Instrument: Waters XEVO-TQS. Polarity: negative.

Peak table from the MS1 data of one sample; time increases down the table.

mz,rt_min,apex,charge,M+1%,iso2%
159.216,12.96,1.2e6,-,-,-
161.072,12.96,9.3e5,-,-,-
293.273,13.00,1.2e6,-,-,-
284.566,13.00,1.1e6,-,-,-
264.721,13.04,1.5e6,-,-,-
173.172,13.04,1.3e6,-,-,-
231.943,13.04,1.2e6,-,-,-
451.710,13.04,1.1e6,-,-,-
161.008,13.04,9.5e5,-,-,-
136.104,13.09,1.8e6,-,-,-
201.022,13.09,1.6e6,-,-,-
248.972,13.09,1.5e6,-,-,-
248.524,13.09,1.4e6,-,-,-
135.911,13.13,1.7e6,-,-,-
123.875,13.13,1.6e6,-,-,-
200.637,13.13,1.5e6,-,-,-
146.987,13.13,1.4e6,-,-,-
269.010,13.13,1.4e6,-,-,-
231.687,13.18,1.8e6,-,-,-
140.457,13.18,1.8e6,-,-,-
367.275,13.18,1.4e6,-,-,-
233.031,13.18,1.4e6,-,-,-
339.237,13.18,1.2e6,-,-,-
308.637,13.18,8.9e5,-,-,-
88.854,13.22,1.8e6,-,-,-
284.118,13.22,1.7e6,-,-,-
249.036,13.22,1.6e6,-,-,-
135.079,13.22,1.6e6,-,-,-
217.923,13.22,1.5e6,-,-,-
115.232,13.22,1.5e6,-,-,-
169.011,13.26,1.7e6,-,-,-
231.751,13.26,1.7e6,-,-,-
136.872,13.26,1.5e6,-,-,-
117.217,13.26,1.4e6,-,-,-
136.168,13.26,1.3e6,-,-,-
152.365,13.26,1.2e6,-,-,-
232.583,13.31,1.6e6,-,-,-
135.655,13.31,1.4e6,-,-,-
88.918,13.31,1.3e6,-,-,-
158.575,13.31,1.1e6,-,-,-
172.468,13.35,1.5e6,-,-,-
156.847,13.35,1.5e6,-,-,-
164.786,13.35,1.4e6,-,-,-
89.046,13.39,1.8e6,-,-,-
135.847,13.39,1.7e6,-,-,-
499.207,13.39,1.5e6,-,-,-
158.703,13.39,1.5e6,-,-,-
147.115,13.39,1.4e6,-,-,-
269.266,13.39,1.4e6,-,-,-
248.652,13.39,1.0e6,-,-,-
180.983,13.39,9.7e5,-,-,-
248.844,13.44,1.2e6,-,-,-
338.981,13.44,8.6e5,-,-,-
151.533,13.44,7.7e5,-,-,-
172.340,13.48,1.5e6,-,-,-
267.282,13.48,1.5e6,-,-,-
298.970,13.48,1.3e6,-,-,-
157.231,13.48,8.9e5,-,-,-
123.683,13.53,1.6e6,-,-,-
159.152,13.53,1.5e6,-,-,-
451.710,13.53,1.4e6,-,-,-
170.484,13.53,9.6e5,-,-,-
268.690,13.53,9.3e5,-,-,-
232.007,13.57,1.6e6,-,-,-
479.491,13.57,1.5e6,-,-,-
632.156,13.57,1.2e6,-,-,-
94.936,13.57,8.9e5,-,-,-
92.631,13.61,1.8e6,-,-,-
174.517,13.61,1.7e6,-,-,-
232.071,13.61,1.6e6,-,-,-
232.903,13.61,9.5e5,-,-,-
114.464,13.61,9.3e5,-,-,-
241.226,13.66,1.7e6,-,-,-
146.859,13.66,1.7e6,-,-,-
248.716,13.66,1.6e6,-,-,-
134.631,13.66,1.5e6,-,-,-
126.052,13.70,1.5e6,-,-,-
152.301,13.75,1.6e6,-,-,-
233.160,13.75,1.4e6,-,-,-
200.765,13.75,1.4e6,-,-,-
269.074,13.75,1.3e6,-,-,-
283.798,13.75,1.3e6,-,-,-
265.361,13.75,1.2e6,-,-,-
264.593,13.75,1.1e6,-,-,-
269.010,13.75,1.0e6,-,-,-
171.124,13.79,1.8e6,-,-,-
284.374,13.79,1.6e6,-,-,-
498.183,13.79,1.2e6,-,-,-
241.034,13.79,1.2e6,-,-,-
88.726,13.83,1.6e6,-,-,-
136.040,13.83,1.5e6,-,-,-
201.086,13.83,1.0e6,-,-,-
227.142,13.83,9.8e5,-,-,-
159.088,13.88,1.7e6,-,-,-
283.862,13.88,1.4e6,-,-,-
137.064,13.88,1.1e6,-,-,-
169.139,13.88,1.1e6,-,-,-
264.657,13.92,1.3e6,-,-,-
168.883,13.97,1.8e6,-,-,-
227.270,13.97,1.6e6,-,-,-
172.468,13.97,1.5e6,-,-,-
174.837,13.97,1.2e6,-,-,-
266.705,13.97,1.2e6,-,-,-
160.752,13.97,1.1e6,-,-,-
252.941,13.97,1.1e6,-,-,-
479.683,13.97,9.8e5,-,-,-
146.731,14.01,1.7e6,-,-,-
269.266,14.01,1.7e6,-,-,-
158.575,14.01,1.5e6,-,-,-
170.548,14.01,1.4e6,-,-,-
126.116,14.01,1.3e6,-,-,-
227.206,14.05,1.4e6,-,-,-
160.944,14.05,1.3e6,-,-,-
201.150,14.05,1.2e6,-,-,-
168.627,14.10,1.7e6,-,-,-
137.000,14.10,1.6e6,-,-,-
231.623,14.10,1.4e6,-,-,-
136.616,14.10,9.6e5,-,-,-
125.604,14.10,9.3e5,-,-,-
147.115,14.14,1.7e6,-,-,-
124.131,14.14,1.4e6,-,-,-
136.168,14.14,1.1e6,-,-,-
137.832,14.14,1.1e6,-,-,-
165.042,14.19,1.7e6,-,-,-
479.555,14.19,1.5e6,-,-,-
165.298,14.19,1.5e6,-,-,-
233.224,14.19,1.3e6,-,-,-
232.071,14.19,1.1e6,-,-,-
160.496,14.19,1.1e6,-,-,-
499.079,14.23,1.5e6,-,-,-
169.075,14.27,1.6e6,-,-,-
217.987,14.27,1.5e6,-,-,-
267.282,14.27,1.5e6,-,-,-
284.118,14.27,1.4e6,-,-,-
231.943,14.27,1.3e6,-,-,-
92.631,14.32,1.6e6,-,-,-
180.983,14.32,1.6e6,-,-,-
241.354,14.32,1.2e6,-,-,-
135.911,14.32,1.2e6,-,-,-
117.217,14.32,1.1e6,-,-,-
422.008,14.32,9.5e5,-,-,-
269.138,14.36,1.6e6,-,-,-
146.795,14.36,1.5e6,-,-,-
241.098,14.36,1.2e6,-,-,-
88.598,14.36,1.0e6,-,-,-
241.226,14.36,1.0e6,-,-,-
240.778,14.36,9.9e5,-,-,-
135.015,14.36,9.2e5,-,-,-
451.710,14.40,1.7e6,-,-,-
284.374,14.40,1.4e6,-,-,-
232.903,14.40,1.1e6,-,-,-
249.100,14.45,1.7e6,-,-,-
156.719,14.45,1.5e6,-,-,-
499.271,14.45,1.2e6,-,-,-
576.276,14.45,8.2e5,-,-,-
135.655,14.49,1.4e6,-,-,-
157.103,14.49,1.1e6,-,-,-
232.007,14.54,1.6e6,-,-,-
498.247,14.54,1.5e6,-,-,-
137.256,14.58,1.8e6,-,-,-
367.083,14.58,1.4e6,-,-,-
248.716,14.58,1.3e6,-,-,-
121.250,14.62,1.3e6,-,-,-
169.139,14.67,1.2e6,-,-,-
366.763,14.67,9.7e5,-,-,-
241.290,14.71,1.3e6,-,-,-
256.526,14.76,1.4e6,-,-,-
284.502,14.76,1.3e6,-,-,-
632.476,14.76,1.0e6,-,-,-
